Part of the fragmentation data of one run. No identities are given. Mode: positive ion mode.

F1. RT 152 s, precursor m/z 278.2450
strong (>30%): 149.0233 158.0107 278.2448
medium (5-30%): 98.9763 205.0879 243.1207
weak (<5%): 158.9924 195.1086 218.1453 237.0854

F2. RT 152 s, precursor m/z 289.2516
strong (>30%): 107.0479 135.0798 163.1112 289.2545
medium (5-30%): 121.0641 149.0943 205.1543 231.1652 272.2371
weak (<5%): 177.1274 233.1907 254.2149

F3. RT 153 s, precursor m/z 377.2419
strong (>30%): 377.2449
medium (5-30%): 217.0579 256.9630 261.0441 336.1941
weak (<5%): 59.0635 98.9728 144.9933 167.0318 304.9109 336.1715 336.2144

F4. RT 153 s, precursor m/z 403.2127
strong (>30%): 403.2104
medium (5-30%): 321.2013 321.2088 343.2019
weak (<5%): 59.0601 125.1086 163.1131 244.1875 321.2259 347.2524

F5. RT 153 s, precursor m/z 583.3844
strong (>30%): 219.1732 583.3879
medium (5-30%): 479.2339
weak (<5%): 510.3053

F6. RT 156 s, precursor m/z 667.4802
strong (>30%): 667.4809
medium (5-30%): 658.9651
weak (<5%): 73.0699 89.0581 133.0872 177.1128 199.1282 221.1367 309.1917 313.3153 344.3078 347.3051 357.3300 441.2642 503.4783 546.8425 555.2668 594.2278 659.0022 665.3416

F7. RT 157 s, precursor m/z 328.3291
strong (>30%): 310.3107 311.2962 328.3277
medium (5-30%): 59.0617 280.3012 292.3079
weak (<5%): 293.3030

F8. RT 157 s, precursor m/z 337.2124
strong (>30%): 59.0620 337.2156

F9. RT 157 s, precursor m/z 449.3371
strong (>30%): 59.0616 449.3318
weak (<5%): 112.0742 431.3559

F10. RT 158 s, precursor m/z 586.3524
strong (>30%): 445.3372 586.3546

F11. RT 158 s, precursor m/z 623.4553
strong (>30%): 623.4534
medium (5-30%): 614.9395
weak (<5%): 89.0595 133.0876 133.1000 177.1093 221.1340 270.2811 270.3019 270.3217 319.2928 345.2743 354.3380 359.0898 519.2395 547.3504 563.3525 606.3841 614.9697 621.4667

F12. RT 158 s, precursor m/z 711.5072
strong (>30%): 526.4088 711.5157
medium (5-30%): 133.0882 313.3147 526.4248 651.4424 651.4798
weak (<5%): 526.4479 651.5061

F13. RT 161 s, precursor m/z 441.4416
strong (>30%): 88.1129 321.2126 383.3082 441.4404
medium (5-30%): 58.0732 59.0628 321.1989 325.0416 381.2365 381.2618 423.3629
weak (<5%): 149.0590

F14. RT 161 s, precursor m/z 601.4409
strong (>30%): 601.4406
medium (5-30%): 133.0889 221.1330 592.9316
weak (<5%): 89.0600 155.1013 177.1076 269.2857 309.1790 313.3263 323.1955 416.2617 481.2227 539.1070 541.0620 592.8956

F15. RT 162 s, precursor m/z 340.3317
strong (>30%): 59.0627 340.3365
medium (5-30%): 282.2811 322.3445 323.2845

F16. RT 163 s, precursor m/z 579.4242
strong (>30%): 301.1411
medium (5-30%): 579.4291
weak (<5%): 570.9208

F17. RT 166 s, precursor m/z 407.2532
strong (>30%): 347.2306 347.2920 407.2548
medium (5-30%): 59.0625 87.0571 121.1033 129.1021 149.0572 243.1769 297.2638 315.2689 389.2373 389.3004
weak (<5%): 135.0821 333.2779

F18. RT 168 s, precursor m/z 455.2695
strong (>30%): 321.2091 455.2692
medium (5-30%): 377.2227 395.2545 395.3011 414.2721
weak (<5%): 59.0642

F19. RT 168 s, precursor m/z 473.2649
strong (>30%): 473.2636
medium (5-30%): 59.0639 88.1143 144.9335 282.3063 386.3942 413.2717 415.2022 430.2968 455.3026
weak (<5%): 413.2511

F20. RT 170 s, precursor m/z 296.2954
strong (>30%): 149.0226
medium (5-30%): 205.0853 279.1592 296.2957

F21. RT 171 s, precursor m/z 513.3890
strong (>30%): 504.8751 513.3909
medium (5-30%): 89.0630 177.1100 240.2296 257.3102 392.7475
weak (<5%): 133.0809 199.1223 221.1404 357.3453 379.1688 384.2325 426.3998 451.2787 453.0901 453.2013 496.3373 496.3985 511.7406

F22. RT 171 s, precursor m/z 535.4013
strong (>30%): 256.2981 257.3028 535.4029
medium (5-30%): 526.8892

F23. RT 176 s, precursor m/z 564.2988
strong (>30%): 256.2998 443.2271 504.2798 564.3012
medium (5-30%): 257.3089 309.2783 547.4277

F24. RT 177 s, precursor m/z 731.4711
strong (>30%): 722.9613 731.4704
medium (5-30%): 291.2263 714.4100
weak (<5%): 256.2982 477.2213 602.2759

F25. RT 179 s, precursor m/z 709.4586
strong (>30%): 700.9435 709.4598
medium (5-30%): 571.2535 701.4448
weak (<5%): 301.1509

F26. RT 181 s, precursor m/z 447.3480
strong (>30%): 438.8277 447.3529
medium (5-30%): 59.0614 89.0634 133.0819 177.1095 238.9141 256.2972 313.3018 318.1924 430.3260
weak (<5%): 57.0720 60.0582 221.1383 243.1576 256.3235 365.1244

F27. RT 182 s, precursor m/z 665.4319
strong (>30%): 656.9205 665.4348
medium (5-30%): 291.2284 657.4354
weak (<5%): 256.3024 291.2435 605.1207

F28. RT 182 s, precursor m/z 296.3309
strong (>30%): 149.0228 296.3311
medium (5-30%): 205.0850 279.1585

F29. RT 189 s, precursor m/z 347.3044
strong (>30%): 329.2975 347.2995
medium (5-30%): 57.0726 123.0778 174.1262 255.2615 306.2730 330.0084
weak (<5%): 71.0898 254.2544 284.8995 330.1808 330.2270

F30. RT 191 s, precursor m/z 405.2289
strong (>30%): 323.2247 405.2262
medium (5-30%): 345.2115 364.2430 370.2587 387.3270
weak (<5%): 323.1844 334.3268 341.2283 345.2973

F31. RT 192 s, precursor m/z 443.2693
strong (>30%): 309.2101 323.2256 443.2683
medium (5-30%): 383.2445

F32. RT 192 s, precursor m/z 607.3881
strong (>30%): 301.1395 323.2238 329.2416
medium (5-30%): 419.2380 547.2497
weak (<5%): 547.3435

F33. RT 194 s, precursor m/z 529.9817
strong (>30%): 529.9865
medium (5-30%): 140.1454 473.9173
weak (<5%): 417.3314 494.2388

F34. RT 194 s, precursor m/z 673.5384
strong (>30%): 329.2414 673.5361
medium (5-30%): 367.2793 389.2656

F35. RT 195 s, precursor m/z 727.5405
strong (>30%): 667.5210
medium (5-30%): 309.2107 443.2708 727.5409
weak (<5%): 383.2505

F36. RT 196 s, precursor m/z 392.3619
strong (>30%): 149.0231 150.0268
medium (5-30%): 167.0335 168.0366 279.1597 280.1634 322.3112 351.3076 392.3594
weak (<5%): 59.0623 234.2040

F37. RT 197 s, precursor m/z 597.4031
strong (>30%): 219.1745 597.4016
medium (5-30%): 270.3192 319.1183
weak (<5%): 318.1222 496.2047 499.3496 580.3941

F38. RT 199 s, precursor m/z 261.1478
strong (>30%): 98.9737 140.0023 158.9979 244.1865
medium (5-30%): 54.9864 99.9750 99.9789 133.0861 141.0074 141.0468 159.0235 159.9969 160.0263 160.0366 181.1576 201.0213 201.0703 220.0559 261.1477

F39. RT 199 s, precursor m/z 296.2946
strong (>30%): 149.0229
medium (5-30%): 205.0862 279.1601 296.2947

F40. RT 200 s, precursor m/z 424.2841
strong (>30%): 237.1513 323.2253 424.2857
medium (5-30%): 58.0673 96.9925 140.1409 141.1477 239.1477 266.1523 270.3152 383.2422 407.3487
weak (<5%): 59.0675 84.0801 88.1089 266.1668 364.2253 366.3767 389.3526 406.3449 407.3341

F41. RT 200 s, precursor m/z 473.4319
strong (>30%): 88.1132 473.4325
medium (5-30%): 59.0625 282.3297 413.2513 413.2795

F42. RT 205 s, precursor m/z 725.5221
strong (>30%): 335.1309 725.5253
medium (5-30%): 413.2687 529.9832 530.4877 708.4896
weak (<5%): 133.0919 149.0218 271.3235 335.2807 382.2692 414.2749 442.2991 474.4163 621.2549 627.5237 663.1645 665.5577 716.9954 717.0402

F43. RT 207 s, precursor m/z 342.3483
strong (>30%): 301.1405
medium (5-30%): 59.0625 284.2956 324.3254
weak (<5%): 324.3605

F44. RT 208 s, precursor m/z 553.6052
strong (>30%): 270.3152
medium (5-30%): 553.5973

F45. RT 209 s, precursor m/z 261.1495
strong (>30%): 98.9749 158.9991 159.0308 160.0385
medium (5-30%): 59.0661 99.9825 140.0005 140.9984 156.9238 160.0008 199.0009 201.0231 201.0691 226.0994 226.1495 244.1794
weak (<5%): 79.0549

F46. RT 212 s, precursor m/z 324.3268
strong (>30%): 324.3265
medium (5-30%): 149.0226 205.0854 279.1581
weak (<5%): 69.0707 71.0900 88.1134 100.0738 110.0601 139.0159 223.1093 242.2482 264.1783 279.0887 282.1424 282.1857 289.1955 306.2174 306.2723 306.2851 307.1793 307.2631

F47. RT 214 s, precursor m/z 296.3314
strong (>30%): 149.0232 296.3317
medium (5-30%): 205.0854 279.1600

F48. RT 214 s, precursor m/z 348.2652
strong (>30%): 348.2677
medium (5-30%): 98.9843 113.0592 313.2735 331.2798 331.3142
weak (<5%): 69.0742 86.0996 112.0758 211.1701 238.2164 239.2331 245.2272 252.9966 276.8924 303.9102 307.2845 313.2909 330.9932 331.0074 331.2311 346.2336

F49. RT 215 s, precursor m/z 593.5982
strong (>30%): 284.2946 310.3095 584.9287
medium (5-30%): 89.0603 133.0851 177.1108 221.1396 296.3301 341.3443 458.7889 585.4282
weak (<5%): 298.3106 450.2758

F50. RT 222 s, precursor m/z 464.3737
strong (>30%): 74.0980 464.3784
medium (5-30%): 88.1149 363.3275 404.3542 447.1332 447.2795
weak (<5%): 341.0182 343.0191 401.9991 423.3036 423.3201 423.3436 447.2631 447.3974

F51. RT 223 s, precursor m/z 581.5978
strong (>30%): 125.1056 298.3133 298.3414 301.1435 302.1443 303.1494
medium (5-30%): 59.0620 284.2902 284.3077 303.1370 521.1765 521.2964 523.4910
weak (<5%): 191.1546 301.1671

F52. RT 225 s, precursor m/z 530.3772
strong (>30%): 530.3796
medium (5-30%): 74.0972 140.1400 473.9191 474.4165
weak (<5%): 58.0667 74.1070 89.0686 140.0973 204.9836 261.1849 401.2324 417.2838 427.3067 457.2683 457.3008 473.9471 474.4466 481.3675 489.2695 512.4321 513.4359

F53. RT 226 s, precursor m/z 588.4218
strong (>30%): 132.1379 588.4143
medium (5-30%): 279.1577 310.3436
weak (<5%): 86.0978 149.0315 205.0871 310.3089 315.1812 526.2972 528.4763 544.1403 571.4213

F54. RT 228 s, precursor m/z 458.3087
strong (>30%): 402.2284
medium (5-30%): 88.1124 289.1004 290.1007 345.1631 346.1662 401.2260
weak (<5%): 441.3313

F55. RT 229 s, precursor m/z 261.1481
strong (>30%): 98.9739 99.9753 141.0030 158.9923 159.9951 201.0571 226.1750
medium (5-30%): 98.9854 99.9842 140.0047 160.0387

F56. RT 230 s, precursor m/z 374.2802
strong (>30%): 374.2818
medium (5-30%): 325.3184 333.3374 357.2966 357.3444
weak (<5%): 213.1819 213.1964 265.2534 357.1884 357.2617

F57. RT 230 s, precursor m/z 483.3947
strong (>30%): 474.8618
medium (5-30%): 89.0619 133.0874 177.1061 199.1246 221.1449 265.1594 340.2044 385.3563 459.2843 466.3494
weak (<5%): 88.1156 340.2319 382.3876 396.3968 466.4340

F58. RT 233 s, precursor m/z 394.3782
strong (>30%): 59.0629 150.0264 151.0283 394.3795
medium (5-30%): 149.0225 152.0310 168.0387 377.2618 377.3331
weak (<5%): 116.1448 167.0328 169.0434 170.0391 195.1226 376.3571

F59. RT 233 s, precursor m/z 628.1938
strong (>30%): 355.0707 371.1021 628.1933
medium (5-30%): 207.0303 223.0645 266.9978 281.0533 297.0803 341.0170 429.0914 445.1197 593.1622 611.1786
weak (<5%): 241.0734

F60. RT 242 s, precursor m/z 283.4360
strong (>30%): 57.0711 96.9517 114.9617 171.0204 265.1958
medium (5-30%): 71.0864 102.9684 125.1050 127.0881 139.0104 151.0275 152.0283 153.0367 162.9941 227.0838 241.1491 247.1700

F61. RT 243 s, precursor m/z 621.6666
strong (>30%): 284.3311
medium (5-30%): 338.3433 621.6689

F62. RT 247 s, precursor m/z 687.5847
strong (>30%): 284.3311 687.5915
medium (5-30%): 149.0229 279.1599 391.2845 392.2883

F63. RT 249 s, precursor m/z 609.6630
strong (>30%): 284.3316 609.6647
medium (5-30%): 285.3347 312.3282 326.3418
weak (<5%): 592.4611

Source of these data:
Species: Mus musculus
Treatment: high-fat diet, diet reversed to control
Time: 24 weeks of age
Strain: C57BL/6
Material: sciatic nerve
Study: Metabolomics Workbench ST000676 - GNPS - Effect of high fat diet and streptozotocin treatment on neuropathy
